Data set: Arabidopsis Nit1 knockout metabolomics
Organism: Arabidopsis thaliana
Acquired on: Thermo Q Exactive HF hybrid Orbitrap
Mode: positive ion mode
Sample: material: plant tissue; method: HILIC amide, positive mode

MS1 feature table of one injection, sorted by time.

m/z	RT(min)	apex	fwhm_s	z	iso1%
518.3249	5.23	1.3e6	3	1	26
166.0726	5.24	1.9e6	6	1	4
127.0391	5.24	1.2e6	7	-	-
162.0551	5.24	7.6e6	5	-	-
213.0366	5.24	5.7e6	4	1	6
135.1017	5.24	2.6e6	4	-	-
145.0497	5.24	2.4e6	7	-	-
85.0285	5.24	2.1e6	4	1	4
252.0903	5.24	1.8e6	4	-	-
284.1344	5.24	1.7e6	8	1	15
372.2023	5.24	1.3e6	3	1	17
102.1279	5.25	3.7e6	4	-	-
96.0445	5.25	2.2e6	3	-	-
73.0649	5.26	2.8e6	5	1	3
135.1169	5.26	1.1e6	5	-	-
205.0433	5.27	9.3e6	3	1	8
479.0795	5.27	8.4e6	3	1	24
117.0574	5.27	7.0e6	3	1	6
368.2284	5.27	6.3e6	5	1	17
513.1330	5.27	5.2e6	3	1	17
177.0483	5.27	5.1e6	3	1	10
558.1912	5.27	4.6e6	3	1	30
319.1447	5.27	3.5e6	2	1	16
147.0555	5.27	2.7e6	3	-	-
189.0483	5.27	2.3e6	3	1	16
99.7785	5.27	2.0e6	3	-	-
381.1122	5.27	1.9e6	3	1	22
271.1584	5.27	1.5e6	7	-	-
145.0525	5.27	1.4e6	2	1	14
351.2018	5.27	1.4e6	4	1	18
97.0286	5.27	1.3e6	8	-	-
99.7806	5.27	1.2e6	3	-	-
132.0446	5.27	1.2e6	3	-	-
162.0374	5.27	1.1e6	3	-	-
448.1819	5.29	1.9e6	5	1	19
404.1952	5.29	1.5e6	7	1	24
383.2182	5.29	1.5e6	3	1	22
86.1356	5.29	1.4e6	2	-	-
162.0949	5.29	8.6e6	3	1	6
100.0758	5.29	7.9e6	5	-	-
324.1479	5.29	4.1e6	2	1	14
538.1928	5.29	1.4e6	4	1	29
269.1023	5.29	1.3e6	4	1	16
102.1279	5.30	3.5e6	2	-	-
342.2128	5.30	1.5e6	4	1	13
275.1106	5.30	1.3e6	3	-	-
118.0322	5.31	5.0e6	1	1	8
66.1156	5.31	2.1e6	4	-	-
520.3406	5.31	1.8e6	3	1	22
169.2573	5.32	7.8e6	4	1	4
96.0445	5.32	7.5e6	5	1	5
135.1017	5.32	3.3e6	3	-	-
68.1297	5.32	1.8e6	4	-	-
350.1274	5.32	1.6e6	4	1	19
132.0479	5.32	9.5e6	2	1	6
208.0828	5.32	5.2e6	2	1	6
370.1358	5.32	4.0e6	2	1	19
346.1502	5.32	3.3e6	5	1	19
558.2818	5.32	2.9e6	6	1	31
496.3406	5.32	2.6e6	2	1	27
118.0323	5.33	8.9e6	4	1	5
325.1762	5.33	1.2e6	7	-	-
100.0758	5.34	7.8e6	5	-	-
513.1210	5.34	2.7e6	3	1	21
294.0976	5.35	4.0e6	4	1	17
518.3249	5.35	2.2e6	3	1	24
807.3459	5.35	1.8e6	3	1	58
225.1488	5.35	1.7e6	11	-	-
175.1484	5.35	1.5e6	3	1	13
464.2133	5.36	4.5e6	3	1	26
130.0501	5.36	3.4e6	7	1	7
88.0507	5.36	2.8e6	4	-	-
116.0708	5.36	1.4e6	16	-	-
181.1225	5.36	1.2e6	3	-	-
298.1501	5.37	9.8e6	6	1	11
102.1279	5.37	3.5e6	3	-	-
319.1371	5.37	3.2e6	3	-	-
101.0599	5.37	2.7e6	6	1	5
303.1055	5.37	2.3e6	2	1	10
81.0449	5.37	2.2e6	2	1	7
354.1553	5.37	1.5e6	3	1	18
174.1127	5.37	1.2e6	5	-	-
510.3561	5.38	9.4e6	3	1	26
134.0813	5.38	5.0e6	4	1	6
232.1295	5.38	4.3e6	4	1	10
138.0913	5.38	3.7e6	3	-	-
76.0758	5.38	2.8e6	4	-	-
171.0765	5.38	1.2e6	4	-	-
99.0554	5.38	5.7e6	4	1	5
90.0915	5.40	9.1e6	3	1	5
118.0322	5.40	5.8e6	2	-	-
130.0501	5.40	3.7e6	15	-	-
118.0653	5.40	2.3e6	15	1	11
247.0750	5.40	1.8e6	5	1	6
144.0657	5.40	1.6e6	5	-	-
234.1240	5.40	1.3e6	4	1	17
103.0544	5.40	1.1e6	3	-	-
310.1475	5.41	8.2e6	6	1	17
174.0552	5.41	2.3e6	3	1	14
104.1071	5.43	6.3e6	14	-	-
147.0442	5.43	5.6e6	5	-	-
363.0690	5.43	5.1e6	6	1	22
531.1287	5.43	3.9e6	5	1	25
119.0493	5.43	3.7e6	4	1	11
191.0487	5.43	3.6e6	6	-	-
379.0432	5.43	2.6e6	4	1	15
225.0760	5.43	2.6e6	4	1	13
316.1393	5.43	2.1e6	6	1	21
703.1492	5.43	1.8e6	4	1	33
163.0867	5.43	1.6e6	5	-	-
488.1403	5.43	1.2e6	5	-	-
175.0392	5.43	8.0e6	4	-	-
89.5264	5.43	7.0e6	4	-	-
89.5282	5.43	4.4e6	4	-	-
340.0792	5.43	3.7e6	4	-	-
91.0544	5.43	3.6e6	6	1	11
100.0758	5.44	7.2e6	3	-	-
90.0915	5.45	8.6e6	4	-	-
307.1767	5.45	2.8e6	3	1	17
366.1778	5.45	2.4e6	8	1	22
127.1231	5.45	1.8e6	3	-	-
126.0663	5.45	1.5e6	2	-	-
807.3455	5.45	1.3e6	3	1	41
499.1057	5.46	3.9e6	3	1	26
482.0791	5.46	2.0e6	3	-	-
399.1404	5.46	4.0e6	3	1	19
154.0864	5.46	2.5e6	6	-	-
175.1484	5.46	1.9e6	2	1	9
161.0995	5.46	1.7e6	3	-	-
306.1087	5.46	1.5e6	3	-	-
92.0370	5.46	1.3e6	2	-	-
270.1551	5.47	7.0e6	6	1	10
253.1285	5.47	4.9e6	6	1	13
120.0657	5.47	1.3e6	3	-	-
126.0663	5.48	2.2e6	2	-	-
116.1072	5.48	1.4e6	5	-	-
127.1231	5.48	3.0e6	3	-	-
647.2720	5.49	3.6e6	5	1	45
344.1167	5.50	6.3e6	3	1	20
90.0914	5.50	5.8e6	3	-	-
307.1230	5.50	1.2e6	4	-	-
245.1499	5.50	3.2e6	8	1	15
301.1585	5.50	2.3e6	7	1	11
340.1972	5.50	2.0e6	3	-	-
74.0714	5.50	1.7e6	5	-	-
176.0565	5.51	9.5e6	3	-	-
96.0809	5.51	5.4e6	3	-	-
453.1035	5.51	5.2e6	3	1	20
436.0769	5.51	2.1e6	3	-	-
87.0746	5.51	2.0e6	7	-	-
610.2136	5.51	1.2e6	2	-	-
544.2760	5.52	5.3e6	4	1	31
523.1455	5.52	1.4e6	2	-	-
339.0715	5.52	1.4e6	3	-	-
252.0869	5.52	1.2e6	4	-	-
734.3404	5.52	1.1e6	2	-	-
352.1972	5.53	5.6e6	6	-	-
87.8486	5.53	2.5e6	4	-	-
88.3032	5.53	2.2e6	4	-	-
148.0792	5.53	7.3e6	2	-	-
310.1322	5.53	2.2e6	3	-	-
88.3042	5.54	1.8e6	2	-	-
191.1432	5.55	8.4e6	4	1	16
129.1024	5.55	2.9e6	14	-	-
358.1500	5.55	2.8e6	3	1	19
294.0975	5.55	1.5e6	3	1	18
301.1397	5.55	1.4e6	4	-	-
131.0948	5.55	1.3e6	7	-	-
90.0825	5.55	1.3e6	7	-	-
184.1447	5.55	1.2e6	4	-	-
428.1920	5.55	1.2e6	4	-	-
116.0456	5.55	1.1e6	3	-	-
159.0514	5.56	5.6e6	4	-	-
87.0753	5.56	1.7e6	4	-	-
328.1606	5.56	1.5e6	6	-	-
257.1499	5.56	1.2e6	4	-	-
517.2035	5.56	7.8e6	3	1	25
231.1342	5.56	3.6e6	5	1	7
338.1239	5.56	2.3e6	2	-	-
438.1799	5.56	1.9e6	3	-	-
322.1687	5.56	1.4e6	3	-	-
500.1768	5.56	1.3e6	3	-	-
227.1281	5.56	1.2e6	3	-	-
318.2028	5.57	2.5e6	3	-	-
424.2182	5.57	1.7e6	3	1	16
429.1742	5.57	1.2e6	3	-	-
362.1450	5.58	9.1e6	5	1	17
382.1713	5.58	3.8e6	3	1	14
407.2027	5.58	3.2e6	7	-	-
461.1449	5.58	1.2e6	3	-	-
100.0758	5.59	7.5e6	6	-	-
406.1714	5.60	2.6e6	6	1	20
312.1293	5.61	9.4e6	7	-	-
113.0235	5.61	6.2e6	6	-	-
374.0766	5.61	5.6e6	3	1	15
229.1074	5.61	4.8e6	4	1	12
275.0765	5.61	4.6e6	6	1	10
156.1134	5.61	4.1e6	2	-	-
145.0497	5.61	3.6e6	4	1	3
212.0236	5.61	3.4e6	3	-	-
469.2192	5.61	2.5e6	3	1	26
310.1864	5.61	2.1e6	4	-	-
191.0818	5.61	1.6e6	3	-	-
303.0845	5.61	1.5e6	4	-	-
148.0606	5.61	1.3e6	6	-	-
334.1501	5.61	1.3e6	4	-	-
190.0977	5.61	1.2e6	4	-	-
320.1344	5.61	1.2e6	5	-	-
466.2936	5.62	6.5e6	2	1	24
287.1105	5.62	5.2e6	3	1	13
219.1529	5.62	4.7e6	4	1	10
134.1177	5.62	3.0e6	8	-	-
85.0286	5.62	2.0e6	6	-	-
422.2027	5.62	2.0e6	5	1	25
614.2452	5.62	1.7e6	3	1	29
163.0603	5.62	1.7e6	7	-	-
112.0758	5.62	1.4e6	3	-	-
97.0286	5.62	1.3e6	4	-	-
127.0391	5.62	1.1e6	5	-	-
112.0871	5.62	9.0e6	2	-	-
491.1667	5.62	4.3e6	3	1	25
479.1895	5.63	2.9e6	4	1	25
368.1920	5.63	2.3e6	9	1	15
118.0864	5.63	1.5e6	8	-	-
298.1151	5.63	1.4e6	4	-	-
429.1737	5.63	1.3e6	3	1	24
313.1327	5.63	1.2e6	8	-	-
179.0739	5.64	3.8e6	4	1	9
89.0792	5.65	5.8e6	2	-	-
161.0633	5.65	2.7e6	4	1	9
341.2077	5.65	1.3e6	3	1	25
190.1440	5.65	1.2e6	4	-	-
156.1134	5.65	5.9e6	4	1	9
495.1843	5.65	2.5e6	4	1	26
118.0653	5.65	2.2e6	34	-	-
444.2445	5.65	2.2e6	3	1	23
452.1301	5.65	1.4e6	3	-	-
345.1298	5.65	1.4e6	5	1	15
452.1697	5.65	1.2e6	3	1	16
490.2290	5.66	8.9e6	4	1	26
584.2469	5.66	5.2e6	2	1	23
207.1383	5.66	3.1e6	5	1	15
268.1040	5.66	2.7e6	2	1	10
430.1570	5.66	2.1e6	2	1	20
120.1021	5.66	1.9e6	7	-	-
412.2187	5.66	1.2e6	3	-	-
517.2036	5.67	6.9e6	2	1	24
568.2509	5.67	5.9e6	4	1	32
113.0477	5.67	1.8e6	3	-	-
74.0601	5.68	1.4e6	2	-	-
127.0867	5.68	2.2e6	5	-	-
132.0479	5.69	5.8e6	1	1	6
208.0641	5.69	5.5e6	3	1	6
133.1013	5.69	3.3e6	3	1	8
137.0962	5.69	2.4e6	3	-	-
318.1552	5.69	2.2e6	5	1	15
502.2652	5.69	1.4e6	3	1	32
515.2609	5.69	1.1e6	4	1	35
439.1968	5.70	7.2e6	3	1	27
474.2340	5.70	5.2e6	3	1	24
209.1539	5.70	4.1e6	12	1	16
74.0602	5.70	3.6e6	5	-	-
614.2449	5.70	2.1e6	3	1	31
421.1863	5.70	2.0e6	3	1	23
473.2023	5.70	3.9e6	6	1	21
225.1488	5.70	3.3e6	4	1	12
237.1125	5.70	3.2e6	4	1	18
455.1915	5.70	1.3e6	4	-	-
276.1268	5.71	8.3e6	3	1	11
250.1289	5.71	1.9e6	7	1	14
616.0865	5.73	9.7e6	3	1	21
114.0374	5.73	5.3e6	3	1	7
163.0402	5.73	4.6e6	4	-	-
422.0614	5.73	3.9e6	3	1	16
294.1009	5.73	3.4e6	3	1	13
82.0652	5.73	3.0e6	4	-	-
130.0687	5.73	2.0e6	4	-	-
87.0265	5.73	1.9e6	4	-	-
309.0830	5.73	1.8e6	4	-	-
147.0766	5.73	1.7e6	4	-	-
212.0591	5.73	1.7e6	3	-	-
81.0216	5.73	1.6e6	4	-	-
85.5242	5.73	1.4e6	4	-	-
504.1574	5.73	1.4e6	3	1	27
763.1583	5.73	1.3e6	2	1	28
439.0880	5.73	1.3e6	3	-	-
456.1146	5.73	1.3e6	2	-	-
178.0358	5.73	1.2e6	4	-	-
404.0507	5.73	1.2e6	3	-	-
192.0657	5.74	1.3e6	3	-	-
422.1663	5.76	3.4e6	2	1	22
492.2449	5.76	1.3e6	4	1	28
119.0163	5.76	5.6e6	7	1	5
358.1499	5.76	3.6e6	7	1	18
575.5045	5.76	3.2e6	6	1	42
852.5602	5.76	1.2e6	5	1	43
100.0758	5.77	7.5e6	6	-	-
573.4886	5.77	5.5e6	2	1	43
272.1133	5.77	3.8e6	4	1	11
850.5453	5.77	1.7e6	3	1	49
302.1239	5.78	2.5e6	11	1	15
104.1071	5.78	1.9e6	11	-	-
343.1505	5.78	1.6e6	3	1	26
116.1072	5.78	1.3e6	5	-	-
595.1662	5.78	1.2e6	2	1	23
833.5178	5.78	1.1e6	2	1	62
631.2770	5.79	4.6e6	3	1	33
625.1770	5.79	3.5e6	2	1	33
492.2084	5.79	2.8e6	3	1	22
235.1191	5.79	1.6e6	3	-	-
388.1608	5.79	5.8e6	4	1	18
133.0801	5.79	1.3e6	4	-	-
355.1182	5.79	1.3e6	4	1	28
175.0392	5.80	9.1e6	4	1	12
147.0442	5.80	5.3e6	3	-	-
91.0544	5.80	3.1e6	5	-	-
119.0493	5.80	2.9e6	4	1	6
340.0795	5.81	2.5e6	4	-	-
351.1555	5.81	1.6e6	6	-	-
490.2289	5.83	9.5e6	3	1	25
363.0691	5.83	6.1e6	4	1	18
379.0431	5.83	2.5e6	4	1	19
207.1379	5.83	2.2e6	5	1	19
205.1228	5.83	2.1e6	4	-	-
703.1492	5.83	2.0e6	4	1	35
339.0716	5.83	1.8e6	4	-	-
338.1239	5.84	9.5e6	2	1	19
381.2026	5.84	9.4e6	2	1	19
112.0507	5.84	8.5e6	8	-	-
305.1501	5.84	7.6e6	2	1	14
500.1768	5.84	7.0e6	2	-	-
126.0663	5.84	4.7e6	1	-	-
144.0657	5.84	4.7e6	3	1	6
384.1658	5.84	4.1e6	4	1	14
305.0872	5.84	4.1e6	4	1	11
130.0501	5.84	3.4e6	19	-	-
298.1501	5.84	2.7e6	10	1	14
130.0653	5.84	2.7e6	2	-	-
468.1508	5.84	2.6e6	2	-	-
152.0742	5.84	2.4e6	5	-	-
143.0341	5.84	2.1e6	4	-	-
499.1693	5.84	1.9e6	2	-	-
112.0758	5.84	1.7e6	18	-	-
226.1078	5.84	1.5e6	3	-	-
116.0708	5.84	1.5e6	13	-	-
469.1576	5.84	1.5e6	2	-	-
307.1053	5.84	1.3e6	3	-	-
228.0981	5.84	1.2e6	4	-	-
220.1367	5.84	1.2e6	3	-	-
422.2027	5.84	3.5e6	3	1	21
180.0869	5.85	1.5e6	3	-	-
409.1112	5.86	2.1e6	3	1	16
134.0635	5.86	1.7e6	2	-	-
366.1765	5.86	1.5e6	3	1	14
368.1557	5.86	1.1e6	4	-	-
471.1985	5.87	5.9e6	5	1	26
436.1820	5.87	1.4e6	3	1	23
501.1872	5.87	3.9e6	3	1	27
633.2928	5.87	3.8e6	4	1	41
471.1774	5.87	2.0e6	3	1	28
100.0758	5.88	7.4e6	7	-	-
210.1353	5.88	1.8e6	3	-	-
193.1590	5.88	1.4e6	4	1	17
134.0636	5.89	2.9e6	2	-	-
130.0977	5.89	2.6e6	12	1	8
314.0922	5.89	1.5e6	3	1	12
144.9823	5.89	1.4e6	26	-	-
241.0823	5.89	1.2e6	4	-	-
165.0947	5.90	7.1e6	4	1	10
156.1134	5.90	4.9e6	10	1	7
172.1195	5.90	4.4e6	5	1	8
374.1451	5.90	6.0e6	5	1	17
552.2084	5.90	3.7e6	3	1	30
327.1477	5.90	3.5e6	4	1	11
102.0915	5.90	2.5e6	4	1	9
307.1658	5.90	1.8e6	5	1	16
102.1279	5.91	1.9e6	18	-	-
433.1136	5.93	1.8e6	5	1	24
367.1691	5.93	1.6e6	5	-	-
339.1080	5.94	2.5e6	4	1	17
539.3434	5.94	1.7e6	3	1	27
371.1457	5.94	1.6e6	3	1	18
321.1447	5.94	4.0e6	4	1	19
305.1501	5.94	3.9e6	2	1	27
541.3594	5.94	2.5e6	2	1	32
219.1165	5.94	2.4e6	2	1	15
476.2498	5.94	2.3e6	4	-	-
302.1238	5.94	1.7e6	5	-	-
327.1919	5.94	1.6e6	3	1	14
245.1864	5.94	1.2e6	4	-	-
355.1506	5.94	1.2e6	3	1	25
236.1319	5.94	1.2e6	5	-	-
265.1439	5.94	1.2e6	3	-	-
381.2025	5.95	5.4e6	3	1	27
119.0527	5.95	1.8e6	2	1	6
130.0652	5.95	1.7e6	2	-	-
170.1177	5.95	1.5e6	32	-	-
398.1850	5.96	9.3e6	4	1	17
383.1278	5.96	2.2e6	3	-	-
558.1912	5.96	1.4e6	3	1	25
